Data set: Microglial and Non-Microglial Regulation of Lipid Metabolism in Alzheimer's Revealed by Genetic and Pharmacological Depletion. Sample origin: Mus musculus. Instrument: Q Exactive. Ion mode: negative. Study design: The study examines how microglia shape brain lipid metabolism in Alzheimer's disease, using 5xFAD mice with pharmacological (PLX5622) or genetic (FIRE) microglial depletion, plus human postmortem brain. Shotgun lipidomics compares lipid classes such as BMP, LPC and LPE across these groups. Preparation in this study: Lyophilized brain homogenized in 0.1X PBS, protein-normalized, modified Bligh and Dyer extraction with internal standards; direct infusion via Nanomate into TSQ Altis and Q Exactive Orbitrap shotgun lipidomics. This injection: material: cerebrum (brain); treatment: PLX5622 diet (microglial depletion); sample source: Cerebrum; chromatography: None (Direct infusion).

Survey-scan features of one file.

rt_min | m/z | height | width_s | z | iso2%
1.08 | 776.553 | 1.2e5 | 11 | - | -
1.08 | 689.393 | 8.5e4 | 17 | - | -
1.08 | 784.511 | 8.2e4 | 16 | - | -
1.08 | 823.543 | 6.3e4 | 5 | - | -
1.08 | 785.992 | 6.2e4 | 10 | - | -
1.08 | 837.580 | 6.0e4 | 7 | - | -
1.08 | 840.529 | 5.7e4 | 25 | - | -
1.08 | 910.936 | 5.5e4 | 7 | - | -
1.09 | 575.946 | 5.3e4 | 6 | - | -
1.12 | 564.278 | 7.9e4 | 36 | - | -
1.16 | 778.573 | 2.0e5 | 3 | 1 | -
1.16 | 700.525 | 1.9e5 | 12 | 1 | -
1.16 | 740.007 | 1.1e5 | 12 | - | -
1.16 | 678.463 | 1.1e5 | 5 | - | -
1.17 | 724.483 | 4.0e5 | 3 | - | -
1.17 | 772.484 | 2.8e5 | 6 | - | -
1.17 | 727.507 | 2.6e5 | 3 | - | -
1.17 | 674.396 | 1.8e5 | 75 | - | -
1.17 | 784.985 | 1.4e5 | 6 | - | -
1.17 | 808.568 | 1.3e5 | 20 | - | -
1.17 | 557.308 | 1.3e5 | 39 | 1 | -
1.17 | 973.548 | 1.1e5 | 11 | - | -
1.17 | 567.272 | 9.8e4 | 21 | - | -
1.17 | 704.405 | 9.5e4 | 42 | - | -
1.17 | 861.231 | 9.4e4 | 36 | - | -
1.17 | 722.467 | 8.7e4 | 9 | - | -
1.17 | 710.351 | 7.6e4 | 12 | - | -
1.17 | 835.569 | 6.5e4 | 6 | - | -
1.17 | 802.406 | 5.7e4 | 7 | - | -
1.17 | 755.374 | 5.5e4 | 8 | - | -
1.17 | 730.545 | 5.3e4 | 10 | - | -
1.20 | 834.473 | 5.4e4 | 5 | - | -
1.21 | 889.559 | 5.8e4 | 12 | - | -
1.21 | 877.587 | 5.4e4 | 9 | - | -
1.22 | 937.805 | 8.2e4 | 16 | - | -
1.22 | 725.936 | 7.7e4 | 10 | - | -
1.22 | 822.525 | 6.1e4 | 5 | - | -
1.22 | 617.329 | 5.8e4 | 19 | - | -
1.23 | 633.331 | 7.9e4 | 18 | - | -
1.23 | 859.471 | 7.2e4 | 41 | - | -
1.26 | 867.505 | 6.2e4 | 13 | - | -
1.26 | 643.289 | 5.7e4 | 5 | - | -
1.26 | 758.969 | 5.6e4 | 4 | - | -
1.26 | 733.413 | 7.4e4 | 42 | - | -
1.26 | 826.549 | 5.4e4 | 10 | - | -
1.28 | 714.496 | 5.7e4 | 3 | - | -
1.29 | 703.192 | 6.5e4 | 23 | - | -
1.30 | 643.381 | 2.9e5 | 97 | - | -
1.30 | 834.581 | 2.8e5 | 15 | 1 | -
1.30 | 703.402 | 2.2e5 | 76 | - | -
1.30 | 678.463 | 1.1e5 | 21 | - | -
1.30 | 750.480 | 1.1e5 | 9 | - | -
1.30 | 678.402 | 9.6e4 | 7 | 1 | -
1.30 | 655.549 | 8.4e4 | 25 | - | -
1.30 | 835.487 | 8.1e4 | 9 | - | -
1.30 | 997.825 | 8.0e4 | 12 | - | -
1.30 | 914.530 | 7.5e4 | 17 | - | -
1.30 | 759.938 | 7.3e4 | 6 | - | -
1.30 | 844.560 | 6.8e4 | 14 | - | -
1.30 | 623.570 | 6.6e4 | 17 | - | -
1.30 | 683.499 | 6.1e4 | 6 | - | -
1.30 | 746.970 | 6.0e4 | 14 | - | -
1.30 | 802.405 | 5.8e4 | 6 | - | -
1.30 | 703.516 | 5.7e4 | 7 | - | -
1.30 | 794.947 | 5.5e4 | 21 | - | -
1.30 | 588.322 | 5.4e4 | 17 | - | -
1.34 | 747.495 | 5.4e4 | 3 | - | -
1.34 | 790.479 | 5.4e4 | 9 | - | -
1.35 | 859.471 | 5.4e4 | 10 | - | -
1.36 | 759.463 | 1.7e5 | 72 | - | -
1.36 | 942.805 | 1.6e5 | 8 | - | -
1.36 | 729.454 | 9.2e4 | 55 | - | -
1.37 | 834.567 | 1.2e5 | 4 | 1 | -
1.37 | 586.495 | 1.0e5 | 12 | - | -
1.38 | 794.567 | 1.9e5 | 5 | - | -
1.38 | 776.556 | 1.6e5 | 17 | - | -
1.38 | 756.589 | 9.8e4 | 7 | - | -
1.38 | 717.524 | 8.3e4 | 3 | - | -
1.38 | 834.493 | 7.3e4 | 16 | - | -
1.38 | 714.496 | 7.0e4 | 5 | - | -
1.38 | 752.558 | 6.9e4 | 3 | - | -
1.38 | 722.970 | 6.7e4 | 14 | - | -
1.38 | 666.441 | 5.9e4 | 12 | - | -
1.40 | 776.556 | 1.1e5 | 4 | - | -
1.40 | 834.568 | 1.1e5 | 3 | 1 | -
1.40 | 796.985 | 6.8e4 | 7 | - | -
1.40 | 819.515 | 6.2e4 | 7 | - | -
1.40 | 704.302 | 5.7e4 | 63 | - | -
1.40 | 584.354 | 5.3e4 | 13 | - | -
1.41 | 880.568 | 5.7e4 | 8 | - | -
1.41 | 846.525 | 5.5e4 | 6 | - | -
1.41 | 804.952 | 5.4e4 | 20 | - | -
1.43 | 835.487 | 6.4e4 | 18 | - | -
1.45 | 600.255 | 6.6e4 | 9 | - | -
1.49 | 780.527 | 8.6e4 | 10 | - | -
1.49 | 818.579 | 5.7e4 | 20 | - | -
1.50 | 892.615 | 1.3e5 | 5 | - | -
1.50 | 850.568 | 6.3e4 | 4 | - | -
1.50 | 830.589 | 5.4e4 | 2 | - | -
1.59 | 711.475 | 5.4e4 | 14 | - | -
1.60 | 563.118 | 6.1e4 | 13 | - | -
1.64 | 834.567 | 7.2e4 | 6 | - | -
1.66 | 812.541 | 2.0e5 | 31 | - | -
1.66 | 678.463 | 6.6e4 | 47 | - | -
1.67 | 714.497 | 5.4e4 | 11 | - | -
1.67 | 724.430 | 5.5e4 | 13 | - | -
1.68 | 680.954 | 9.8e4 | 82 | - | -
1.68 | 834.565 | 7.0e4 | 6 | - | -
1.68 | 834.493 | 5.3e4 | 6 | - | -
1.68 | 826.455 | 5.3e4 | 21 | - | -
1.70 | 694.954 | 5.6e4 | 17 | - | -
1.71 | 776.557 | 1.8e5 | 7 | - | -
1.71 | 746.468 | 7.1e4 | 5 | - | -
1.71 | 752.553 | 5.6e4 | 18 | - | -
1.71 | 685.542 | 5.5e4 | 4 | - | -
1.72 | 747.477 | 1.7e5 | 4 | - | -
1.73 | 860.541 | 6.0e4 | 14 | - | -
1.73 | 880.607 | 5.8e4 | 7 | - | -
1.74 | 738.500 | 2.0e5 | 13 | - | -
1.74 | 734.469 | 6.3e4 | 14 | - | -
1.74 | 722.468 | 5.7e4 | 4 | - | -
1.75 | 776.556 | 1.2e5 | 8 | - | -
1.75 | 875.926 | 7.5e4 | 17 | - | -
1.75 | 678.402 | 7.2e4 | 7 | - | -
1.75 | 880.507 | 6.3e4 | 37 | - | -
1.75 | 834.567 | 5.6e4 | 6 | - | -
1.75 | 742.383 | 5.5e4 | 37 | - | -
1.76 | 835.487 | 5.5e4 | 3 | - | -
1.80 | 882.847 | 5.7e4 | 31 | - | -
1.81 | 661.544 | 6.0e4 | 68 | - | -
1.82 | 600.254 | 8.9e4 | 10 | - | -
1.84 | 643.445 | 5.4e4 | 7 | - | -
1.85 | 781.531 | 5.8e4 | 23 | - | -
1.85 | 584.949 | 5.7e4 | 23 | - | -
1.87 | 983.843 | 1.5e5 | 95 | - | -
1.88 | 856.567 | 8.3e4 | 16 | - | -
1.88 | 880.607 | 6.1e4 | 6 | - | -
1.89 | 678.402 | 6.8e4 | 26 | - | -
1.89 | 834.567 | 5.5e4 | 4 | - | -
1.89 | 834.618 | 5.5e4 | 18 | - | -
1.90 | 560.453 | 7.0e4 | 17 | - | -
1.91 | 884.599 | 6.7e4 | 10 | - | -
1.91 | 809.571 | 6.4e4 | 26 | - | -
1.93 | 892.642 | 5.9e4 | 6 | - | -
1.94 | 777.561 | 1.0e5 | 6 | - | -
1.95 | 852.572 | 6.2e4 | 4 | - | -
1.95 | 880.569 | 5.9e4 | 69 | - | -
1.95 | 818.579 | 5.7e4 | 13 | - | -
1.97 | 610.449 | 5.6e4 | 20 | - | -
2.04 | 717.524 | 6.8e4 | 47 | - | -
2.04 | 567.948 | 5.5e4 | 10 | - | -
2.05 | 693.442 | 6.4e4 | 3 | - | -
2.11 | 776.557 | 1.9e5 | 13 | - | -
2.11 | 756.589 | 9.1e4 | 7 | - | -
2.11 | 789.526 | 6.1e4 | 23 | - | -
2.11 | 802.513 | 5.6e4 | 10 | - | -
2.14 | 917.852 | 6.3e4 | 61 | - | -
2.14 | 910.935 | 5.7e4 | 101 | - | -
2.15 | 738.504 | 1.2e5 | 3 | - | -
2.15 | 774.496 | 5.8e4 | 16 | - | -
2.15 | 712.986 | 6.5e4 | 6 | - | -
2.15 | 880.606 | 5.7e4 | 3 | - | -
2.18 | 755.576 | 7.1e4 | 8 | - | -
2.18 | 723.454 | 5.7e4 | 9 | - | -
2.19 | 740.007 | 6.7e4 | 16 | - | -
2.22 | 748.473 | 7.2e5 | 120 | 1 | -
2.22 | 982.840 | 7.1e5 | 23 | - | -
2.22 | 916.849 | 2.7e5 | 23 | - | -
2.22 | 948.838 | 1.4e5 | 10 | - | -
2.22 | 904.946 | 7.7e4 | 63 | - | -
2.23 | 834.490 | 6.5e4 | 4 | 1 | -
2.26 | 941.802 | 2.5e5 | 17 | - | -
2.26 | 812.540 | 1.5e5 | 4 | - | -
2.26 | 790.551 | 1.1e5 | 10 | - | -
2.26 | 643.552 | 7.2e4 | 6 | - | -
2.26 | 780.528 | 6.6e4 | 17 | - | -
2.26 | 790.479 | 5.8e4 | 16 | - | -
2.27 | 776.506 | 1.2e5 | 84 | 1 | -
2.27 | 776.556 | 9.9e4 | 8 | - | -
2.27 | 943.800 | 9.4e4 | 17 | 1 | -
2.27 | 721.520 | 6.3e4 | 4 | - | -
2.27 | 856.507 | 5.9e4 | 4 | - | -
2.27 | 643.289 | 5.9e4 | 18 | - | -
2.27 | 809.571 | 5.7e4 | 57 | - | -
2.27 | 581.432 | 5.6e4 | 46 | - | -
2.36 | 812.541 | 1.5e5 | 9 | - | -
2.36 | 738.502 | 1.2e5 | 5 | - | -
2.36 | 776.555 | 1.0e5 | 4 | - | -
2.40 | 756.934 | 7.3e4 | 42 | - | -
2.41 | 724.430 | 7.6e4 | 7 | - | -
2.41 | 661.544 | 6.1e4 | 17 | - | -
2.41 | 620.919 | 6.0e4 | 6 | - | -
2.41 | 659.536 | 5.8e4 | 7 | - | -
2.43 | 776.557 | 1.5e5 | 21 | - | -
2.43 | 729.561 | 1.1e5 | 5 | - | -
2.43 | 756.589 | 6.4e4 | 6 | - | -
2.45 | 812.540 | 1.4e5 | 5 | - | -
2.45 | 755.576 | 7.1e4 | 6 | - | -
2.45 | 892.642 | 6.0e4 | 14 | - | -
2.45 | 943.416 | 5.8e4 | 9 | - | -
2.45 | 640.291 | 5.4e4 | 18 | - | -
2.46 | 790.551 | 7.7e4 | 5 | - | -
2.53 | 749.492 | 1.9e5 | 4 | - | -
2.53 | 727.001 | 1.3e5 | 3 | - | -
2.53 | 762.999 | 5.7e4 | 18 | - | -
2.54 | 790.535 | 1.6e6 | 3 | - | -
2.54 | 774.542 | 8.9e5 | 3 | - | -
2.54 | 762.505 | 5.1e5 | 15 | - | -
2.54 | 878.600 | 4.2e5 | 3 | - | -
2.54 | 906.631 | 3.7e5 | 3 | - | -
2.54 | 772.526 | 2.5e5 | 5 | - | -
2.54 | 700.525 | 2.3e5 | 3 | 1 | -
2.54 | 728.558 | 2.3e5 | 3 | 1 | -
2.54 | 737.491 | 2.2e5 | 5 | - | -
2.54 | 744.553 | 1.9e5 | 3 | 1 | -
2.54 | 738.502 | 1.8e5 | 4 | - | -
2.54 | 754.573 | 1.7e5 | 3 | 1 | -
2.54 | 812.540 | 1.5e5 | 7 | - | -
2.54 | 794.567 | 1.5e5 | 3 | - | -
2.54 | 788.522 | 1.2e5 | 14 | - | -
2.54 | 777.562 | 1.1e5 | 4 | - | -
2.54 | 779.576 | 1.0e5 | 3 | - | -
2.54 | 768.544 | 8.7e4 | 3 | - | -
2.54 | 743.540 | 8.4e4 | 3 | - | -
2.54 | 834.484 | 7.8e4 | 30 | 1 | -
2.54 | 780.528 | 7.2e4 | 3 | 1 | -
2.54 | 717.525 | 6.8e4 | 5 | - | -
2.56 | 575.945 | 7.0e4 | 29 | - | -
2.57 | 787.852 | 7.8e4 | 40 | - | -
2.60 | 752.847 | 9.2e4 | 38 | - | -
2.62 | 882.847 | 6.4e4 | 60 | - | -
2.64 | 686.855 | 1.1e5 | 38 | - | -
2.67 | 908.922 | 6.6e4 | 13 | - | -
2.68 | 812.541 | 1.4e5 | 6 | - | -
2.69 | 738.502 | 2.0e5 | 3 | - | -
2.69 | 754.573 | 1.6e5 | 7 | - | -
2.69 | 908.638 | 6.7e4 | 6 | - | -
2.69 | 604.253 | 6.4e4 | 38 | - | -
2.69 | 943.416 | 5.7e4 | 7 | - | -
2.69 | 797.546 | 5.3e4 | 19 | - | -
2.71 | 720.857 | 2.1e5 | 50 | 1 | -
2.72 | 580.961 | 1.3e5 | 95 | - | -
2.72 | 590.949 | 8.0e4 | 48 | - | -
2.73 | 564.278 | 7.0e4 | 23 | - | -
2.75 | 748.524 | 2.3e5 | 8 | 1 | -
2.75 | 728.558 | 2.1e5 | 4 | 1 | -
2.75 | 744.553 | 1.8e5 | 4 | - | -
2.75 | 776.555 | 1.3e5 | 4 | - | -
2.75 | 717.525 | 6.7e4 | 12 | - | -
2.76 | 789.526 | 6.8e4 | 25 | - | -
2.77 | 693.442 | 6.7e4 | 12 | - | -
2.78 | 890.929 | 6.1e4 | 25 | - | -
2.79 | 856.928 | 8.0e4 | 123 | - | -
2.79 | 724.430 | 7.9e4 | 11 | - | -
2.80 | 560.452 | 6.6e4 | 25 | - | -
2.81 | 862.604 | 1.8e5 | 3 | - | -
2.81 | 812.541 | 1.3e5 | 12 | - | -
2.81 | 745.556 | 9.0e4 | 4 | - | -
2.81 | 893.618 | 7.2e4 | 9 | - | -
2.81 | 795.571 | 7.0e4 | 8 | - | -
2.81 | 712.986 | 5.8e4 | 6 | - | -
2.81 | 874.605 | 5.8e4 | 5 | - | -
2.81 | 821.544 | 5.6e4 | 17 | - | -
2.83 | 822.540 | 7.0e4 | 6 | - | -
2.83 | 834.566 | 6.1e4 | 3 | - | -
2.87 | 751.545 | 2.4e5 | 5 | - | -
2.87 | 728.558 | 2.2e5 | 2 | - | -
2.87 | 737.491 | 1.6e5 | 6 | - | -
2.87 | 761.993 | 1.4e5 | 5 | - | -
2.87 | 776.557 | 1.4e5 | 5 | - | -
2.87 | 862.609 | 1.0e5 | 10 | - | -
2.91 | 600.255 | 7.6e4 | 23 | - | -
2.91 | 808.928 | 6.5e4 | 7 | - | -
2.91 | 775.932 | 1.0e5 | 8 | - | -
2.91 | 724.945 | 8.6e4 | 13 | - | -
2.91 | 584.949 | 6.9e4 | 50 | - | -
2.91 | 610.449 | 6.6e4 | 8 | - | -
2.91 | 667.942 | 6.4e4 | 6 | - | -
2.91 | 567.948 | 6.2e4 | 50 | - | -
2.91 | 608.951 | 6.1e4 | 6 | - | -
2.91 | 917.852 | 5.4e4 | 17 | - | -
2.91 | 723.978 | 5.4e4 | 6 | - | -
2.92 | 812.541 | 1.2e5 | 5 | - | -
2.92 | 675.939 | 9.6e4 | 13 | - | -
2.92 | 825.929 | 8.9e4 | 4 | - | -
2.93 | 790.936 | 1.2e5 | 89 | - | -
2.93 | 617.945 | 6.0e4 | 28 | - | -
2.93 | 954.839 | 5.5e4 | 46 | - | -
2.97 | 580.278 | 6.0e4 | 22 | - | -
3.04 | 916.849 | 1.8e5 | 2 | - | -
3.07 | 977.784 | 8.5e4 | 42 | - | -
3.07 | 971.765 | 6.0e4 | 101 | 1 | -
3.12 | 982.840 | 4.5e5 | 2 | 1 | -
3.12 | 602.317 | 2.6e5 | 2 | - | -
3.12 | 916.849 | 2.3e5 | 2 | - | -
3.12 | 643.381 | 1.8e5 | 2 | - | -
3.12 | 658.380 | 1.6e5 | 2 | - | -
3.12 | 629.373 | 1.5e5 | 2 | - | -
3.12 | 759.463 | 1.0e5 | 2 | - | -
3.12 | 812.539 | 6.6e4 | 8 | - | -
3.12 | 598.359 | 6.1e4 | 3 | - | -
3.12 | 789.476 | 5.9e4 | 2 | - | -
3.12 | 750.481 | 5.5e4 | 2 | - | -
3.21 | 776.557 | 6.3e4 | 28 | - | -
3.64 | 982.841 | 4.0e5 | 2 | - | -
3.64 | 673.392 | 2.0e5 | 2 | - | -
3.64 | 916.850 | 1.7e5 | 2 | - | -
3.64 | 643.381 | 1.2e5 | 2 | - | -
3.64 | 658.380 | 1.1e5 | 2 | - | -
3.64 | 629.373 | 1.0e5 | 2 | - | -
3.64 | 776.506 | 8.1e4 | 2 | - | -
3.64 | 703.403 | 7.4e4 | 3 | - | -
